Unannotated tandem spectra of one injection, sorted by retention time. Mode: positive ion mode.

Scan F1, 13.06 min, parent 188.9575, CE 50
**> 50 %** 84.0804 / 96.0376 / 106.9044

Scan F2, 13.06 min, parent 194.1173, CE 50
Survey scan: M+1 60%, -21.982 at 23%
**> 50 %** 135.0439 / 194.1174
**15–50 %** 58.0652 / 107.0494
**4–15 %** 73.9610

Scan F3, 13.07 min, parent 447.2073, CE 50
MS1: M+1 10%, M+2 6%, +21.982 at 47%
**> 50 %** 59.2040 / 64.0376 / 205.6089

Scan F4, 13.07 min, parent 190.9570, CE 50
**> 50 %** 108.9048 / 141.7663
**15–50 %** 70.5489 / 81.4958 / 183.6976

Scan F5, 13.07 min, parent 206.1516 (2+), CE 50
**> 50 %** 206.1524
**15–50 %** 52.4413 / 58.0652 / 84.0810 / 94.0565 / 94.8523 / 214.3225 / 228.4232 / 333.3838

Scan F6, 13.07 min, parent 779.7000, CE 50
**> 50 %** 424.3347 / 434.5670 / 494.2961 / 528.2292 / 537.6390 / 547.6782 / 574.1734 / 580.0792 / 591.3099 / 607.2758 / 658.6481 / 676.8896

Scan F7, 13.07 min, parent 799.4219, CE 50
**> 50 %** 110.0716
**15–50 %** 84.0809 / 86.0968 / 129.1024 / 279.6940

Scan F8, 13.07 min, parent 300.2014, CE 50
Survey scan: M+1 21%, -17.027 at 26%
**> 50 %** 137.8288

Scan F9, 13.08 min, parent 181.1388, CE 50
**> 50 %** 74.0785
**15–50 %** 61.0589 / 121.0873 / 181.1390
**4–15 %** 76.0941 / 135.1142 / 164.1123
**≤ 4 %** 117.1037

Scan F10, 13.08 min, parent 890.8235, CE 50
**> 50 %** 654.3490 / 767.4501

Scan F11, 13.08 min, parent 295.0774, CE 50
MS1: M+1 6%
**> 50 %** 50.0203 / 51.8263 / 78.3082 / 197.1028 / 199.9937

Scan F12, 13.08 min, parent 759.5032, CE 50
**> 50 %** 110.0716 / 120.0804
**15–50 %** 114.0012 / 123.1117 / 197.0996 / 217.9425

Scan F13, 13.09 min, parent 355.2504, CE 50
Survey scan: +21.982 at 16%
**> 50 %** 117.4084 / 228.4418 / 292.6875

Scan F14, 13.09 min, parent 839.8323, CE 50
**> 50 %** 94.1302 / 112.1508 / 427.3706 / 626.4427

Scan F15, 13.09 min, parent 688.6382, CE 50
**> 50 %** 84.0813 / 90.1368 / 94.8835 / 141.5500 / 214.8898

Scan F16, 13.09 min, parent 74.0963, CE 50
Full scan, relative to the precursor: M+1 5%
**> 50 %** 74.0964
**4–15 %** 46.0651

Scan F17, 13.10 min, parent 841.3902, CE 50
**> 50 %** 472.9227 / 801.7086

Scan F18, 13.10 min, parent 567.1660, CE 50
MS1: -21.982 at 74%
**> 50 %** 89.9432 / 197.1009 / 412.1470 / 462.2033 / 464.0188

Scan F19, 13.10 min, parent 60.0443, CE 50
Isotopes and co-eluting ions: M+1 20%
**> 50 %** 60.0443
**15–50 %** 43.0178
**≤ 4 %** 42.0338

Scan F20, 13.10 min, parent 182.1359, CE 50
**> 50 %** 59.0687 / 74.0788 / 118.8542 / 139.1232 / 140.1857

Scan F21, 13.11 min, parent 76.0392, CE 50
**> 50 %** 76.0394
**15–50 %** 43.4633 / 57.5679 / 63.4934

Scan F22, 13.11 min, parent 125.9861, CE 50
**> 50 %** 108.0442
**15–50 %** 49.0608 / 80.0496 / 94.8811

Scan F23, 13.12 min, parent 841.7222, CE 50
**> 50 %** 654.3546 / 767.4503 / 775.4596

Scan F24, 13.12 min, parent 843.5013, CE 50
**> 50 %** 110.0711
**15–50 %** 120.0808 / 129.1020 / 665.1295

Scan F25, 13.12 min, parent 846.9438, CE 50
**> 50 %** 110.0714
**15–50 %** 120.0810 / 129.1030 / 561.4250

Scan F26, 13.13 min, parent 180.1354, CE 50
**> 50 %** 61.0590 / 73.0754 / 74.0784
**15–50 %** 126.8285

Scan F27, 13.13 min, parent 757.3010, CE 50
**> 50 %** 84.0808 / 110.0714
**15–50 %** 86.0963 / 93.9024 / 95.0725 / 95.0802 / 120.0807 / 128.0963 / 145.8413

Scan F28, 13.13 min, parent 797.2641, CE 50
**> 50 %** 797.3773 / 958.2150 / 3250.6335

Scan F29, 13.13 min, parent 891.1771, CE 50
**> 50 %** 512.1911 / 584.1081 / 654.3470

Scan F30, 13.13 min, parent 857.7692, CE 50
**> 50 %** 1874.0371 / 3316.7822

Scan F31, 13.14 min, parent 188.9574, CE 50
**> 50 %** 106.9047
**15–50 %** 52.2164 / 57.9673 / 66.3835 / 119.2314

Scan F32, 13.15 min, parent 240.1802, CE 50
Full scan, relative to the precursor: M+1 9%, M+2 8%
**> 50 %** 89.9990 / 154.2421 / 198.1830 / 228.4287 / 229.4706

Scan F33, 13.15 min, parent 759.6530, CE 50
**> 50 %** 86.0967 / 110.0709 / 154.8706
**15–50 %** 104.8718 / 358.1481 / 425.1642 / 722.3236

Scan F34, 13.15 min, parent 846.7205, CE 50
**> 50 %** 110.0712
**15–50 %** 94.7968 / 100.4567 / 120.0812 / 129.1013
**4–15 %** 130.2729

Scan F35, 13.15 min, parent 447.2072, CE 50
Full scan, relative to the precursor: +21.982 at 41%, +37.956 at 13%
**> 50 %** 55.7529 / 61.2971 / 76.7299 / 94.2763 / 122.3622 / 173.9223 / 313.5404

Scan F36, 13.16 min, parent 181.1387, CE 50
**> 50 %** 74.0785
**15–50 %** 61.0589 / 121.0872 / 181.1385
**4–15 %** 76.0942 / 78.0591 / 135.1143 / 164.1134
**≤ 4 %** 93.0942 / 171.8688

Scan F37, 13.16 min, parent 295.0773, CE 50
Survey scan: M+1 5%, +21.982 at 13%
**> 50 %** 68.9485 / 97.8531 / 111.7234

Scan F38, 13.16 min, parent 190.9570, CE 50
**> 50 %** 108.9041
**15–50 %** 44.9974 / 65.3506 / 176.6540

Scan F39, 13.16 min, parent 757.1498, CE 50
**> 50 %** 84.0808 / 110.0716
**15–50 %** 86.0965 / 129.1028

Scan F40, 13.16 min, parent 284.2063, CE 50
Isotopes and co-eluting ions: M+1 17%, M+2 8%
**> 50 %** 77.2422 / 82.0449 / 103.1019 / 117.6909 / 261.9465

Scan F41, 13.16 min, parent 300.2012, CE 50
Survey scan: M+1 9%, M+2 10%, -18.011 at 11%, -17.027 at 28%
**> 50 %** 68.0960 / 79.3918 / 115.7078 / 167.6352 / 285.3195

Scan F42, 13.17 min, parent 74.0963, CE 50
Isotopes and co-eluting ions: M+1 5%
**> 50 %** 74.0964
**4–15 %** 46.0650

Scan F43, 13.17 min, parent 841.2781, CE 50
**> 50 %** 767.4446 / 772.4282 / 820.4684 / 828.6495

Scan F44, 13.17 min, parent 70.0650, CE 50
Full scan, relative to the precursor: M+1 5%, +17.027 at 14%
**> 50 %** 70.0649

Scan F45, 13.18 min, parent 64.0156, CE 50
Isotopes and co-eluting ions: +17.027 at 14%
**> 50 %** 40.6347 / 41.0591 / 43.0229 / 44.8591 / 45.8593 / 47.0023 / 49.1121 / 49.4147 / 54.7352 / 55.9214 / 58.0519 / 58.1647 / 60.7330 / 60.7368

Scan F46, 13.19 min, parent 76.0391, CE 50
**> 50 %** 48.7760 / 67.9983 / 70.1870 / 76.0395

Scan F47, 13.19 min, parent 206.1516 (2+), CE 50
**> 50 %** 206.1519
**15–50 %** 58.0651 / 77.3091 / 84.0807 / 102.1072 / 130.9160 / 166.5929 / 211.6624 / 243.6868

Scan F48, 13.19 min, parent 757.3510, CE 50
**> 50 %** 1418.2465 / 1936.7070 / 5908.4438

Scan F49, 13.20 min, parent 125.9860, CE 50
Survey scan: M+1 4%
**> 50 %** 108.0442
**15–50 %** 42.4392 / 84.9595 / 95.1421

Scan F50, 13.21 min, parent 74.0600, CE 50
**> 50 %** 46.0651
**4–15 %** 74.0602

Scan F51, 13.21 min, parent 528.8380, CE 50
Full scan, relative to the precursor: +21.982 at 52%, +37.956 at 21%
**> 50 %** 95.1512 / 103.3973 / 152.5172 / 305.7458 / 322.2632 / 501.8901

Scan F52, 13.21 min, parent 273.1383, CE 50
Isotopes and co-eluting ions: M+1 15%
**> 50 %** 92.9217 / 167.0737 / 180.0805 / 273.1358
**15–50 %** 67.9426 / 204.1556

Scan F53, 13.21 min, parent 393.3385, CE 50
**> 50 %** 322.2534
**15–50 %** 150.8684 / 251.1667 / 271.8884 / 375.0360

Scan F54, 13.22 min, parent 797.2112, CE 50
**> 50 %** 426.0460

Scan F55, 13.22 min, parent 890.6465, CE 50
**> 50 %** 404.1886 / 424.9238 / 691.3944 / 767.4278

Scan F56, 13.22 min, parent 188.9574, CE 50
**> 50 %** 106.9046
**15–50 %** 42.7286 / 52.9399 / 54.4448 / 103.9016 / 115.6279

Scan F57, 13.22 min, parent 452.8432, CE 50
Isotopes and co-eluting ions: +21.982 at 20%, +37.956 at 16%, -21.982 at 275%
**> 50 %** 105.0459 / 114.9333 / 155.9109 / 163.0296 / 256.8908 / 402.2361

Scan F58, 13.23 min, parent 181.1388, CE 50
**> 50 %** 74.0786
**15–50 %** 61.0590 / 63.8984 / 87.0895

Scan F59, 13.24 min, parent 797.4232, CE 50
**> 50 %** 654.3604 / 704.6603

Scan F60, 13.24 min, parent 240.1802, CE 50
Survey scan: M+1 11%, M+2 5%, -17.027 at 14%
**> 50 %** 154.4629 / 196.0236 / 199.6045

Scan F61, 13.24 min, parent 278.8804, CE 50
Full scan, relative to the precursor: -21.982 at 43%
**> 50 %** 94.1322 / 164.1058 / 192.8724 / 201.0485

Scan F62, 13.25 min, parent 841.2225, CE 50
**> 50 %** 425.2179 / 654.3622 / 772.9233

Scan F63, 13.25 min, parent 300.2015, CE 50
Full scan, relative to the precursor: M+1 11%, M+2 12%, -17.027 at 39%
**> 50 %** 172.2980 / 198.3296

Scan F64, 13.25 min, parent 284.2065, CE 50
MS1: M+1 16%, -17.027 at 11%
**> 50 %** 60.7227 / 88.3516 / 141.4344 / 184.5741

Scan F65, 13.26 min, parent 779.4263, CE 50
**> 50 %** 913.8817 / 1176.3754 / 2910.7559 / 3194.8547

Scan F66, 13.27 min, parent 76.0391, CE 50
**> 50 %** 70.1170 / 76.0392

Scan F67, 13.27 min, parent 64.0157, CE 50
**> 50 %** 63.7186

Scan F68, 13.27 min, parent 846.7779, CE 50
**> 50 %** 110.0716
**15–50 %** 96.9286 / 120.0808 / 129.1027

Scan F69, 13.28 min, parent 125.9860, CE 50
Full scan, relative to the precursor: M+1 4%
**> 50 %** 108.0443
**15–50 %** 69.9648 / 80.0496 / 84.9597

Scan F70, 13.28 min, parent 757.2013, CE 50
**> 50 %** 757.5059 / 1452.6942

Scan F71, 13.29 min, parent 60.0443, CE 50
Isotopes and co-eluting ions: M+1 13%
**> 50 %** 60.0443
**15–50 %** 43.0178
**≤ 4 %** 42.0338

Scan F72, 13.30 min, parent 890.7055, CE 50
**> 50 %** 654.3559 / 706.4379 / 767.4454 / 820.4674 / 874.9933 / 886.8160

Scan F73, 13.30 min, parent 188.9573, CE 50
**> 50 %** 46.6788 / 84.7824 / 106.9045 / 181.7210
**15–50 %** 137.5943

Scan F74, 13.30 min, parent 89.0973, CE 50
**> 50 %** 89.0975
**15–50 %** 45.5299
**4–15 %** 55.2476 / 83.7666

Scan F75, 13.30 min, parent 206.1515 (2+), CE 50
**> 50 %** 84.0807 / 206.1521
**15–50 %** 54.9650 / 58.0653 / 86.7318 / 286.5868 / 402.1969

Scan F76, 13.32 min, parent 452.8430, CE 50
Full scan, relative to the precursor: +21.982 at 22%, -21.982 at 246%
**> 50 %** 110.9373 / 256.8870 / 260.2627 / 428.0761

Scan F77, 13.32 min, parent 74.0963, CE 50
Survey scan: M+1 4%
**> 50 %** 74.0964
**4–15 %** 46.0651

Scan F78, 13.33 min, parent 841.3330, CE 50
**> 50 %** 654.3661 / 795.4125

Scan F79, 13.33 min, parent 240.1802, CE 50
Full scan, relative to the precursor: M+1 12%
**> 50 %** 60.2426 / 65.0026 / 75.2187 / 155.0392 / 158.9845 / 190.3486

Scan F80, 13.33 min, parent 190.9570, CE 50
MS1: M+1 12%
**> 50 %** 55.2018 / 57.5411 / 61.8696 / 63.0979 / 75.9039 / 108.9041 / 111.2841 / 122.6243 / 159.5885

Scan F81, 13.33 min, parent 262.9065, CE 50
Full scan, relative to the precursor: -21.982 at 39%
**> 50 %** 50.1959 / 53.1272 / 73.3524 / 164.9310

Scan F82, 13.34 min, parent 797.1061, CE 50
**> 50 %** 457.1224 / 673.1886

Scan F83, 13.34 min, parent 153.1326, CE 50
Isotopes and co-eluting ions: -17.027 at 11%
**> 50 %** 89.0975
**15–50 %** 136.1063
**≤ 4 %** 153.1344

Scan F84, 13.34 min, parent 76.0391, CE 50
**> 50 %** 42.8858 / 51.5435 / 58.9251 / 65.0020 / 76.0392

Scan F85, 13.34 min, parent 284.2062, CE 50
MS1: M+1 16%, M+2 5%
**> 50 %** 119.9841 / 211.8876 / 267.7720 / 279.2656

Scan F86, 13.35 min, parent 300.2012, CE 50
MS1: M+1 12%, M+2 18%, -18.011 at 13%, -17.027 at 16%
**> 50 %** 68.6656 / 89.0597 / 100.5121 / 145.5057 / 167.4277 / 178.9242

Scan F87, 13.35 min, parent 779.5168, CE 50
**> 50 %** 84.0439 / 86.0962 / 118.9768 / 120.0808 / 214.0537 / 239.9043

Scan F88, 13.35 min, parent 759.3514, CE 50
**> 50 %** 84.0807 / 86.0962 / 110.0712 / 120.0804
**15–50 %** 129.1025 / 187.1688 / 195.9746

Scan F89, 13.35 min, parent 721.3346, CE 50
**> 50 %** 84.0807 / 86.0962 / 110.0717 / 154.9950

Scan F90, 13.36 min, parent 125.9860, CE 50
**> 50 %** 108.0443
**15–50 %** 84.9597 / 120.8673

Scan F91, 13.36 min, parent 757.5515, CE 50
**> 50 %** 446.8160 / 456.0137

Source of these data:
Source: Homo sapiens (uninfected)
Acquired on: Thermo Orbitrap Exploris 240
Health: uninfected
Material: red blood cells
Time: 12 h
Dose: 41 µM
Run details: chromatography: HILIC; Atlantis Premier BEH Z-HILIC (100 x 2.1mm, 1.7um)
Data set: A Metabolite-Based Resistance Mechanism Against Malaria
